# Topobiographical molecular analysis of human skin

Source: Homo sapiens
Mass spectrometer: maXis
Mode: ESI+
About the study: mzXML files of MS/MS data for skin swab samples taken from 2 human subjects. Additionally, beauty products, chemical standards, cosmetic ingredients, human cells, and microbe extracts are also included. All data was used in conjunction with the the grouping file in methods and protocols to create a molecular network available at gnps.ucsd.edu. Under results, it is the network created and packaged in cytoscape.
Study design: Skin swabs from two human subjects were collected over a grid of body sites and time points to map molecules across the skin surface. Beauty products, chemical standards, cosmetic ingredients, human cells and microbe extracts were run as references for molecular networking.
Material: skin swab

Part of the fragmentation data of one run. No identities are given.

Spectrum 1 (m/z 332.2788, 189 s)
data = {98.100: 5, 105.035: 25, 110.070: 5, 137.097: 6, 138.108: 6, 149.059: 100, 150.061: 13, 153.124: 8, 155.049: 5, 159.051: 5, 159.116: 5, 184.160: 9, 195.065: 7, 199.087: 6, 199.109: 6, 202.179: 5, 203.085: 7, 203.110: 5, 211.129: 10, 227.057: 5, 252.161: 7, 256.133: 5, 258.085: 7, 259.168: 5, 265.955: 7, 271.096: 9, 274.113: 7, 294.901: 6}

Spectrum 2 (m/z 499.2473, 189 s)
data = {102.051: 18, 105.070: 18, 107.049: 49, 150.064: 18, 153.087: 16, 184.032: 17, 187.030: 16, 205.095: 19, 225.153: 15, 229.054: 44, 231.104: 16, 265.074: 16, 267.088: 19, 297.145: 16, 317.167: 16, 327.098: 16, 336.390: 21, 337.104: 100, 338.102: 38, 341.155: 20, 355.151: 16, 356.114: 16, 372.150: 16, 379.179: 16, 456.145: 17, 484.310: 16, 496.185: 64, 496.683: 46}

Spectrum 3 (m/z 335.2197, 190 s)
data = {97.061: 29, 105.033: 38, 106.037: 26, 117.059: 27, 125.107: 30, 135.073: 26, 137.061: 44, 149.060: 100, 150.064: 55, 165.062: 26, 166.081: 27, 166.136: 27, 184.151: 26, 185.107: 26, 189.036: 27, 229.132: 27, 230.138: 27, 239.131: 27, 242.130: 32, 243.051: 29, 253.043: 26, 255.207: 31, 273.185: 27, 284.261: 27, 316.188: 29, 333.132: 39, 333.172: 40, 333.312: 30}

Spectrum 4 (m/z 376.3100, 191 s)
data = {99.079: 26, 103.054: 23, 105.029: 26, 131.049: 26, 155.069: 23, 157.071: 23, 173.101: 28, 179.137: 27, 185.076: 40, 196.071: 23, 209.080: 29, 211.063: 24, 223.119: 27, 229.005: 23, 244.140: 29, 255.156: 23, 259.142: 27, 269.171: 24, 270.141: 24, 271.158: 23, 284.137: 28, 301.079: 28, 312.114: 27, 316.106: 24, 325.719: 32, 341.162: 24, 357.187: 28, 374.258: 100}

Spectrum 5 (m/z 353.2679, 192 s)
data = {112.077: 23, 149.079: 24, 155.113: 24, 156.103: 22, 165.094: 22, 171.098: 21, 175.073: 24, 184.155: 26, 185.118: 38, 186.003: 23, 195.112: 22, 204.171: 28, 205.129: 42, 209.116: 31, 225.102: 24, 243.098: 21, 261.091: 22, 261.827: 25, 263.080: 25, 263.726: 25, 294.212: 30, 308.000: 25, 333.185: 25, 335.215: 24, 345.265: 22, 351.123: 21, 351.175: 100, 351.215: 91}

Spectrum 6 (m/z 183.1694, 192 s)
data = {93.071: 4, 95.009: 4, 97.064: 4, 99.045: 5, 101.078: 5, 110.031: 4, 111.043: 5, 123.007: 4, 125.059: 4, 126.065: 4, 128.064: 5, 132.979: 4, 137.019: 4, 137.058: 4, 139.079: 4, 140.047: 4, 140.115: 5, 142.132: 4, 145.103: 4, 153.053: 23, 154.060: 6, 156.138: 100, 157.142: 20, 163.029: 4, 170.056: 4, 171.062: 7, 181.049: 45, 181.125: 5}

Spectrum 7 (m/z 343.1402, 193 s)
data = {105.033: 69, 106.035: 7, 128.082: 5, 141.091: 8, 149.059: 20, 150.062: 6, 153.053: 7, 155.065: 8, 162.966: 5, 163.075: 100, 164.077: 11, 181.050: 42, 182.051: 18, 192.974: 7, 211.095: 14, 212.990: 8, 221.170: 8, 223.029: 6, 237.061: 5, 237.112: 6, 238.054: 15, 238.099: 7, 239.055: 6, 265.015: 22, 266.018: 11, 283.028: 38, 325.094: 12, 326.087: 8}

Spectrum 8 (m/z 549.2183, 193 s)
data = {121.101: 4, 124.086: 5, 149.059: 8, 154.060: 4, 181.052: 7, 182.052: 11, 185.080: 4, 188.092: 5, 217.049: 5, 231.128: 4, 233.078: 8, 236.103: 4, 251.877: 5, 296.094: 4, 337.103: 100, 337.158: 6, 338.111: 31, 338.973: 5, 339.105: 5, 358.098: 7, 402.113: 4, 426.250: 4, 441.168: 5, 446.164: 6, 465.245: 4, 472.201: 5, 531.166: 5, 547.330: 6}

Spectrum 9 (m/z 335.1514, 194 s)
data = {105.033: 7, 149.059: 5, 150.062: 3, 167.070: 3, 179.003: 3, 230.070: 100, 231.071: 9, 249.046: 5, 267.053: 6, 285.059: 7, 295.052: 4, 333.176: 5}

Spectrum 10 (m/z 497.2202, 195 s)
data = {109.025: 4, 110.035: 7, 123.044: 4, 125.060: 11, 139.038: 4, 151.039: 100, 152.042: 12, 153.053: 10, 154.063: 4, 169.050: 15, 185.080: 26, 186.081: 5, 275.090: 4, 293.100: 4, 295.080: 12, 313.091: 30, 314.095: 4, 337.108: 4}

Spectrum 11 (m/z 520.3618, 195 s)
data = {103.024: 66, 119.046: 75, 168.928: 66, 169.119: 72, 212.012: 66, 215.030: 81, 225.057: 75, 232.139: 66, 242.107: 66, 253.093: 75, 265.074: 78, 268.168: 66, 286.209: 81, 301.355: 100, 307.172: 75, 327.095: 84, 330.051: 69, 354.095: 94, 392.936: 78, 405.153: 84, 419.175: 69, 437.131: 69, 480.462: 72, 481.047: 84, 492.495: 78, 507.512: 88, 517.188: 69, 518.317: 100}

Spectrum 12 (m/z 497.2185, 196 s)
data = {108.020: 4, 125.062: 6, 137.056: 4, 145.049: 4, 151.039: 100, 151.133: 3, 152.042: 10, 153.054: 8, 169.049: 23, 184.078: 3, 185.081: 23, 186.085: 4, 211.060: 4, 275.093: 5, 289.140: 6, 295.080: 17, 296.080: 4, 303.093: 3, 313.090: 28, 314.096: 7, 337.103: 11}

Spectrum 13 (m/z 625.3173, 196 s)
data = {105.068: 5, 107.046: 4, 109.088: 4, 137.054: 4, 145.106: 3, 153.052: 8, 158.106: 3, 181.050: 100, 182.053: 18, 187.008: 3, 191.071: 3, 199.059: 8, 237.078: 4, 239.094: 4, 247.132: 4, 265.143: 28, 266.143: 8, 283.145: 9, 309.162: 7, 343.100: 29, 344.096: 7, 351.179: 6, 359.062: 4, 375.683: 4, 460.288: 4, 495.951: 4, 498.070: 4, 623.124: 4}

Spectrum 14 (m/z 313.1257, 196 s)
data = {105.033: 27, 106.035: 7, 107.048: 6, 107.088: 11, 110.071: 9, 123.045: 7, 123.092: 7, 128.061: 10, 133.100: 7, 135.083: 6, 142.118: 6, 147.071: 6, 149.059: 100, 150.062: 20, 164.046: 8, 171.104: 6, 177.093: 10, 178.130: 6, 187.107: 7, 193.123: 6, 229.857: 6, 264.225: 7, 284.164: 8, 293.173: 8, 295.082: 10, 296.152: 7, 302.170: 11, 311.148: 10}

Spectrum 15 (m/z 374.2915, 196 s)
data = {97.066: 51, 99.047: 61, 105.029: 51, 107.011: 71, 123.082: 68, 134.068: 61, 147.120: 51, 148.049: 51, 149.061: 100, 171.092: 59, 184.129: 54, 203.067: 71, 206.067: 59, 220.104: 59, 258.150: 59, 258.189: 61, 262.107: 56, 271.184: 56, 277.145: 61, 285.180: 59, 292.084: 54, 323.190: 61, 324.160: 54, 330.126: 66, 333.116: 54, 337.152: 63, 357.194: 56, 362.275: 56}

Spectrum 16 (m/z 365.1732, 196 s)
data = {123.080: 59, 127.098: 54, 160.994: 51, 164.079: 68, 165.092: 63, 167.106: 56, 177.102: 66, 179.031: 61, 181.096: 51, 184.153: 93, 212.142: 54, 220.086: 61, 223.001: 54, 223.143: 66, 249.120: 61, 251.125: 100, 258.106: 54, 264.094: 54, 273.047: 59, 281.239: 56, 282.083: 56, 291.100: 66, 303.073: 61, 331.181: 59, 342.143: 63, 348.188: 90, 363.135: 59, 363.177: 95}

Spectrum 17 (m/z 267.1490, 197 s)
data = {117.068: 15, 125.108: 15, 141.098: 14, 147.117: 15, 151.083: 15, 165.092: 15, 179.104: 26, 182.982: 14, 184.094: 14, 184.153: 39, 191.100: 15, 193.124: 14, 197.131: 14, 201.184: 20, 209.155: 15, 211.167: 15, 215.106: 17, 215.147: 15, 231.138: 26, 233.152: 16, 247.130: 22, 248.124: 21, 249.111: 27, 249.149: 30, 252.208: 15, 257.088: 14, 265.139: 100, 265.229: 15}

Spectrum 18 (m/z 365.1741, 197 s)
data = {95.083: 29, 107.081: 31, 123.043: 46, 125.104: 35, 137.058: 28, 145.062: 36, 157.016: 35, 163.077: 37, 171.066: 41, 181.123: 36, 193.120: 32, 194.069: 35, 196.102: 33, 201.185: 29, 205.078: 32, 223.090: 31, 243.101: 35, 243.163: 31, 249.136: 37, 251.126: 72, 274.192: 35, 278.114: 36, 282.080: 36, 283.129: 29, 293.137: 49, 309.163: 72, 355.218: 31, 363.182: 100}

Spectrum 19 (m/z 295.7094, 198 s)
data = {93.069: 17, 107.084: 8, 116.018: 8, 123.079: 9, 135.080: 7, 153.091: 7, 162.023: 41, 201.130: 6, 206.085: 7, 207.157: 100, 208.157: 6, 211.130: 14, 223.126: 9, 236.156: 9, 237.154: 7, 244.165: 28, 245.166: 9, 259.153: 17, 276.202: 8, 277.178: 10, 279.135: 10, 279.164: 17, 286.199: 9, 287.167: 10, 288.176: 11, 293.146: 7, 293.171: 8, 293.210: 6}

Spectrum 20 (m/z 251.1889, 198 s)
data = {105.037: 58, 107.083: 44, 114.090: 50, 125.111: 46, 132.043: 58, 138.059: 44, 142.134: 48, 148.088: 42, 151.113: 44, 153.092: 40, 163.141: 46, 167.108: 52, 169.096: 46, 173.094: 52, 174.138: 44, 175.058: 44, 175.108: 52, 184.154: 100, 185.798: 62, 187.074: 48, 191.081: 40, 193.167: 42, 204.052: 42, 204.171: 42, 213.056: 44, 229.084: 46, 245.073: 62, 249.105: 73}

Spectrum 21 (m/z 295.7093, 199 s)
data = {116.016: 14, 134.113: 9, 135.080: 11, 144.096: 10, 162.022: 100, 163.110: 9, 177.126: 10, 179.048: 86, 195.142: 8, 205.142: 9, 207.155: 18, 211.128: 12, 211.167: 9, 214.130: 11, 237.148: 12, 239.233: 10, 242.143: 8, 257.245: 10, 273.039: 9, 275.199: 16, 277.176: 15, 279.193: 11, 282.167: 8, 287.168: 10, 288.737: 9, 293.173: 16, 293.206: 10, 294.161: 16}

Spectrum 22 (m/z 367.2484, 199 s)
data = {111.122: 4, 135.101: 4, 153.060: 5, 178.080: 4, 191.103: 6, 197.005: 4, 201.188: 4, 209.116: 4, 223.063: 4, 229.114: 4, 233.088: 4, 233.149: 4, 251.123: 20, 258.138: 4, 260.173: 4, 268.077: 4, 272.125: 4, 291.124: 6, 291.156: 8, 293.132: 5, 294.144: 6, 302.191: 4, 309.166: 12, 335.009: 5, 349.210: 5, 357.684: 4, 365.136: 100, 365.191: 21}

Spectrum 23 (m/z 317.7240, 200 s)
data = {79.962: 13, 106.036: 26, 107.084: 12, 119.085: 12, 130.049: 18, 135.120: 18, 142.142: 11, 145.061: 10, 147.076: 24, 149.059: 100, 150.062: 22, 151.070: 10, 151.114: 11, 159.060: 11, 179.049: 19, 211.806: 11, 220.998: 13, 221.179: 11, 229.168: 31, 239.158: 11, 262.098: 14, 270.220: 14, 281.132: 11, 299.196: 12, 301.160: 13, 305.247: 12, 309.352: 11, 316.212: 15}

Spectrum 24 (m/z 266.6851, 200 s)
data = {99.042: 36, 101.095: 35, 107.054: 33, 108.069: 33, 111.080: 32, 116.018: 80, 127.071: 29, 129.074: 28, 130.085: 60, 151.077: 42, 152.083: 32, 155.107: 28, 156.063: 29, 166.100: 33, 171.062: 32, 173.058: 41, 183.095: 29, 184.157: 54, 207.136: 45, 209.150: 33, 213.119: 29, 215.145: 53, 233.133: 41, 246.145: 40, 247.086: 33, 264.122: 39, 265.100: 59, 265.140: 100}

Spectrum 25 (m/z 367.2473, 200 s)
data = {124.999: 3, 155.049: 3, 251.124: 15, 252.126: 4, 293.131: 6, 309.169: 6, 349.198: 3, 365.135: 100, 365.194: 10}

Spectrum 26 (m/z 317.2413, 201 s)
data = {105.034: 26, 125.111: 10, 130.051: 9, 132.057: 6, 147.077: 7, 149.059: 100, 150.063: 26, 151.116: 6, 153.129: 6, 162.101: 9, 179.045: 7, 183.078: 8, 186.144: 7, 199.070: 8, 200.072: 6, 211.074: 57, 213.092: 8, 225.090: 20, 228.130: 6, 237.091: 10, 238.097: 6, 241.082: 6, 267.068: 6, 279.137: 88, 280.140: 18, 297.147: 27, 298.151: 16, 315.191: 11}

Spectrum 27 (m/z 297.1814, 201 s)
data = {105.034: 12, 106.033: 10, 107.050: 19, 115.052: 14, 128.060: 11, 129.071: 18, 131.048: 28, 132.056: 17, 145.066: 15, 147.083: 13, 153.065: 13, 161.094: 15, 183.100: 12, 190.828: 11, 199.078: 38, 211.075: 89, 212.077: 22, 225.090: 16, 233.222: 10, 237.092: 39, 239.131: 11, 241.087: 22, 242.095: 14, 253.121: 17, 279.137: 100, 280.138: 32, 284.238: 11, 295.154: 20}

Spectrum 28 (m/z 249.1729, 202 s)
data = {91.053: 67, 95.011: 58, 105.030: 64, 106.038: 69, 106.065: 72, 108.996: 61, 117.091: 92, 128.061: 67, 131.089: 64, 145.046: 61, 147.036: 69, 174.070: 78, 175.087: 67, 183.033: 58, 184.157: 58, 184.915: 64, 189.135: 61, 193.054: 72, 202.071: 61, 204.171: 67, 209.065: 100, 212.171: 75, 220.092: 64, 224.938: 75, 225.048: 64, 227.195: 72, 230.050: 64, 246.060: 75}

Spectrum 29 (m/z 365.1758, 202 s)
data = {115.952: 48, 116.063: 58, 122.974: 46, 123.040: 46, 131.042: 46, 133.109: 50, 139.075: 50, 144.041: 82, 149.097: 58, 153.099: 48, 161.032: 46, 167.066: 54, 184.069: 58, 195.042: 64, 197.077: 46, 202.116: 46, 226.176: 74, 231.125: 52, 243.098: 74, 249.041: 50, 251.122: 88, 268.164: 50, 283.113: 62, 304.088: 82, 307.014: 48, 309.164: 100, 321.035: 48, 363.171: 100}

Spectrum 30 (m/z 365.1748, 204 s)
data = {99.057: 28, 105.029: 28, 109.065: 25, 115.056: 28, 119.085: 24, 121.059: 26, 130.052: 27, 133.096: 42, 134.107: 24, 138.101: 24, 155.014: 30, 184.072: 24, 209.095: 33, 211.011: 31, 223.098: 28, 223.179: 24, 229.068: 32, 248.111: 28, 251.123: 25, 251.183: 30, 253.163: 27, 276.141: 28, 291.201: 24, 292.244: 24, 309.202: 27, 346.204: 42, 347.118: 31, 363.182: 100}

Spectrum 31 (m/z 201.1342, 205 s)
data = {101.059: 45, 102.058: 4, 111.044: 100, 112.047: 9, 119.085: 4, 129.054: 85, 130.058: 15, 137.096: 7, 147.064: 7, 148.066: 3, 149.038: 3, 155.106: 10, 160.113: 3, 172.077: 3, 183.101: 17, 185.013: 4}

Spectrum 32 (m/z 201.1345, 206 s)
data = {101.060: 50, 102.063: 4, 109.101: 3, 111.044: 100, 112.047: 9, 129.055: 87, 130.056: 7, 137.094: 9, 155.105: 6, 156.106: 3, 165.091: 7, 183.102: 20, 185.010: 3}

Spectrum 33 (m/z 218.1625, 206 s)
data = {99.039: 4, 101.059: 14, 105.036: 18, 111.045: 22, 112.047: 5, 129.054: 22, 137.096: 6, 142.137: 5, 148.067: 5, 167.126: 5, 173.079: 10, 177.131: 5, 182.138: 5, 183.103: 9, 183.130: 5, 189.094: 7, 190.159: 5, 196.088: 5, 198.120: 5, 198.154: 6, 201.113: 100, 202.116: 18, 205.087: 6, 209.092: 5}

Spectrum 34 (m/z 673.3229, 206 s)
data = {105.032: 4, 131.086: 4, 140.046: 3, 151.040: 6, 153.052: 9, 155.073: 4, 158.019: 3, 163.074: 3, 167.067: 3, 171.074: 3, 181.050: 100, 182.051: 11, 199.061: 12, 207.084: 3, 267.094: 4, 313.096: 10, 325.091: 5, 331.157: 22, 332.160: 4, 343.101: 33, 344.104: 7, 344.165: 5, 440.186: 4, 457.178: 3, 523.186: 4}

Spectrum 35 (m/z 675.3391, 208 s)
data = {123.039: 5, 125.060: 4, 131.048: 4, 137.060: 8, 149.061: 6, 151.039: 100, 152.043: 20, 153.047: 6, 163.073: 7, 169.050: 12, 175.073: 5, 177.097: 4, 295.080: 9, 313.093: 63, 314.094: 11, 315.096: 7, 324.121: 5, 327.159: 22, 328.161: 4, 337.105: 16, 343.101: 4, 346.175: 5, 349.187: 6, 351.152: 4, 355.125: 4, 359.111: 4, 365.136: 42, 435.174: 5}

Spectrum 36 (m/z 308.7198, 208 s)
data = {103.056: 21, 121.066: 17, 139.049: 17, 141.089: 20, 144.102: 19, 162.022: 30, 167.127: 30, 177.032: 17, 179.048: 62, 184.151: 17, 185.130: 30, 203.141: 19, 209.130: 17, 211.161: 18, 219.970: 24, 220.166: 100, 239.183: 17, 257.175: 21, 275.207: 29, 276.197: 17, 293.191: 30, 293.206: 23, 300.175: 40, 301.186: 19, 306.039: 23, 306.244: 23, 307.157: 30, 307.190: 42}

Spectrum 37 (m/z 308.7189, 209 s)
data = {95.086: 4, 109.100: 3, 116.016: 13, 144.101: 3, 145.064: 5, 147.115: 3, 162.022: 26, 163.027: 4, 211.161: 5, 220.166: 100, 221.162: 4, 249.181: 5, 257.172: 22, 258.171: 5, 291.199: 3, 292.174: 9, 293.209: 3, 299.679: 15, 300.176: 34, 300.681: 16, 301.184: 5, 307.162: 10}

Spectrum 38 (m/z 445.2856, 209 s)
data = {116.014: 4, 124.110: 6, 133.089: 4, 134.093: 6, 146.099: 5, 147.047: 4, 148.111: 6, 149.096: 4, 179.002: 4, 183.092: 4, 226.089: 5, 233.081: 9, 249.077: 4, 249.187: 7, 261.115: 4, 267.194: 6, 268.194: 4, 329.116: 20, 330.116: 11, 331.132: 100, 332.132: 19, 333.134: 6, 359.179: 6, 385.110: 4, 427.223: 6, 442.277: 5, 443.217: 11, 443.288: 6}

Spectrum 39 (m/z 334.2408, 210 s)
data = {105.033: 40, 105.074: 9, 117.001: 8, 121.029: 7, 149.059: 100, 150.062: 32, 153.102: 7, 155.107: 8, 165.069: 7, 169.122: 7, 172.116: 7, 177.089: 11, 181.083: 7, 195.177: 13, 196.183: 7, 197.128: 7, 203.039: 7, 213.182: 16, 219.137: 7, 222.090: 7, 226.177: 8, 227.102: 7, 234.155: 7, 240.066: 7, 261.188: 7, 275.088: 7, 306.276: 7, 317.180: 15}

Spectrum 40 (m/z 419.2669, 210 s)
data = {93.045: 6, 99.075: 5, 107.083: 14, 119.083: 8, 141.090: 8, 162.020: 12, 179.049: 9, 180.094: 6, 187.147: 7, 205.161: 12, 223.170: 70, 224.174: 17, 233.076: 9, 241.180: 100, 242.182: 16, 243.185: 9, 244.156: 5, 303.239: 5, 319.235: 7, 326.182: 13, 327.176: 6, 369.726: 6, 380.093: 6, 383.205: 5, 385.183: 8, 402.197: 21, 416.265: 8, 417.236: 5}

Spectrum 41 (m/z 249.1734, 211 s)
data = {110.087: 59, 125.105: 100, 127.002: 46, 133.036: 46, 137.100: 70, 142.068: 48, 151.043: 61, 151.106: 61, 163.148: 61, 167.070: 57, 168.130: 50, 174.091: 46, 177.078: 50, 185.142: 57, 185.164: 48, 186.967: 46, 189.067: 61, 189.091: 48, 191.037: 43, 199.157: 59, 221.081: 57, 227.096: 46, 230.102: 80, 232.072: 59, 233.158: 48, 243.088: 57, 244.212: 70, 247.085: 83}

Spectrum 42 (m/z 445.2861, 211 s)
data = {100.021: 11, 116.016: 13, 125.111: 9, 133.099: 16, 144.080: 9, 162.018: 38, 163.074: 13, 179.044: 13, 203.159: 10, 215.126: 9, 217.051: 9, 218.055: 9, 233.075: 18, 237.109: 9, 249.080: 13, 249.186: 12, 267.196: 11, 281.139: 9, 291.198: 10, 313.116: 11, 331.130: 100, 332.133: 18, 358.132: 14, 363.131: 11, 394.278: 11, 421.278: 9, 427.223: 22, 443.221: 13}

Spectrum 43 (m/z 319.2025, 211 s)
data = {107.027: 9, 121.040: 9, 130.050: 10, 135.069: 9, 137.061: 8, 139.051: 11, 144.008: 10, 147.077: 24, 149.059: 12, 150.062: 19, 153.126: 14, 162.022: 29, 188.069: 12, 221.145: 13, 222.867: 9, 251.147: 10, 259.150: 30, 273.147: 14, 282.172: 22, 285.176: 12, 286.114: 9, 286.942: 8, 299.197: 72, 300.194: 13, 301.167: 10, 302.153: 12, 317.137: 18, 317.209: 100}

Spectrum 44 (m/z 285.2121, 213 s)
data = {101.071: 6, 101.091: 5, 107.049: 100, 108.050: 5, 120.092: 4, 121.064: 10, 121.102: 7, 129.066: 38, 130.049: 72, 131.052: 5, 133.061: 5, 139.110: 31, 147.076: 60, 148.082: 17, 149.130: 4, 156.139: 19, 185.161: 4, 189.126: 32, 190.131: 7, 229.141: 17, 233.152: 4, 239.170: 5, 240.158: 11, 265.156: 7, 266.164: 5, 267.165: 9, 268.151: 12, 283.167: 17}

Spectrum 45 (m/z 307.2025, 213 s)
data = {101.060: 14, 103.053: 16, 105.073: 15, 107.049: 53, 108.052: 16, 117.069: 13, 128.062: 14, 131.049: 100, 132.057: 24, 133.064: 23, 147.081: 28, 147.116: 13, 158.076: 18, 159.080: 13, 162.022: 15, 173.095: 37, 179.050: 22, 187.110: 31, 188.112: 16, 189.125: 17, 214.062: 14, 218.153: 16, 253.014: 13, 269.145: 15, 273.184: 20, 290.135: 18, 291.196: 30, 305.175: 23}

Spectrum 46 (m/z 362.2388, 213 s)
data = {105.033: 20, 107.087: 5, 109.064: 7, 111.985: 5, 131.083: 4, 141.090: 6, 142.093: 5, 163.075: 54, 163.108: 7, 164.079: 6, 165.098: 5, 176.048: 4, 187.147: 6, 196.102: 5, 205.160: 20, 223.168: 100, 224.175: 15, 241.178: 50, 242.182: 11, 249.105: 5, 283.099: 5, 299.171: 6, 316.198: 6, 317.114: 4, 320.195: 5, 326.176: 6, 337.017: 5, 340.131: 6}

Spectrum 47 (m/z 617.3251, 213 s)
data = {108.050: 33, 109.069: 34, 109.104: 33, 119.087: 51, 124.994: 31, 125.057: 29, 133.027: 33, 139.077: 29, 152.031: 29, 205.796: 32, 227.090: 29, 258.150: 44, 265.170: 33, 286.178: 36, 295.120: 29, 317.115: 39, 335.195: 73, 337.106: 51, 356.215: 31, 380.721: 36, 383.179: 29, 459.279: 33, 465.193: 32, 485.491: 29, 600.291: 45, 614.257: 40, 614.750: 100, 615.255: 41}

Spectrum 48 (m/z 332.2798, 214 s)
data = {100.109: 4, 103.037: 5, 105.033: 14, 116.014: 10, 143.068: 5, 144.010: 7, 145.052: 10, 149.059: 74, 150.065: 13, 153.126: 6, 155.107: 6, 159.163: 4, 162.022: 100, 179.049: 5, 187.147: 4, 215.146: 9, 231.195: 4, 256.166: 5, 263.113: 4, 268.096: 4, 273.173: 10, 279.190: 6, 295.152: 4, 299.148: 4, 313.159: 6, 313.213: 6, 314.171: 4, 318.172: 25}

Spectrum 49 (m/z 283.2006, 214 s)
data = {76.907: 3, 105.070: 8, 107.049: 100, 108.052: 5, 116.012: 3, 117.068: 4, 123.120: 4, 125.106: 4, 129.062: 3, 130.050: 12, 145.940: 3, 147.079: 8, 181.049: 3, 189.127: 21, 190.132: 5, 194.066: 4, 194.149: 4, 209.127: 3, 222.150: 3, 223.096: 3, 225.092: 5, 239.094: 4, 240.154: 4, 247.139: 3, 253.090: 3, 266.143: 3, 268.152: 5, 276.726: 4}

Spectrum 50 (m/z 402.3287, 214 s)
data = {156.059: 63, 167.071: 33, 195.179: 26, 202.057: 26, 205.068: 48, 212.081: 23, 217.086: 100, 219.081: 30, 219.102: 40, 220.081: 29, 225.184: 74, 231.077: 23, 235.068: 25, 241.051: 32, 245.095: 27, 245.134: 64, 265.084: 23, 269.077: 35, 284.070: 29, 315.087: 23, 323.125: 25, 331.116: 35, 332.117: 28, 351.117: 31, 367.203: 23, 383.149: 85, 384.160: 35, 400.270: 45}

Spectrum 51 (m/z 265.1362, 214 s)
data = {102.045: 13, 115.055: 46, 116.015: 37, 117.070: 19, 119.046: 10, 127.053: 15, 130.039: 17, 130.082: 10, 144.010: 38, 145.064: 27, 147.041: 14, 155.058: 12, 157.060: 10, 162.021: 28, 173.060: 75, 174.061: 15, 190.063: 34, 203.069: 16, 205.086: 100, 206.089: 14, 213.185: 13, 214.164: 23, 216.150: 77, 217.086: 43, 218.092: 9, 235.097: 17, 244.155: 12, 247.092: 10}
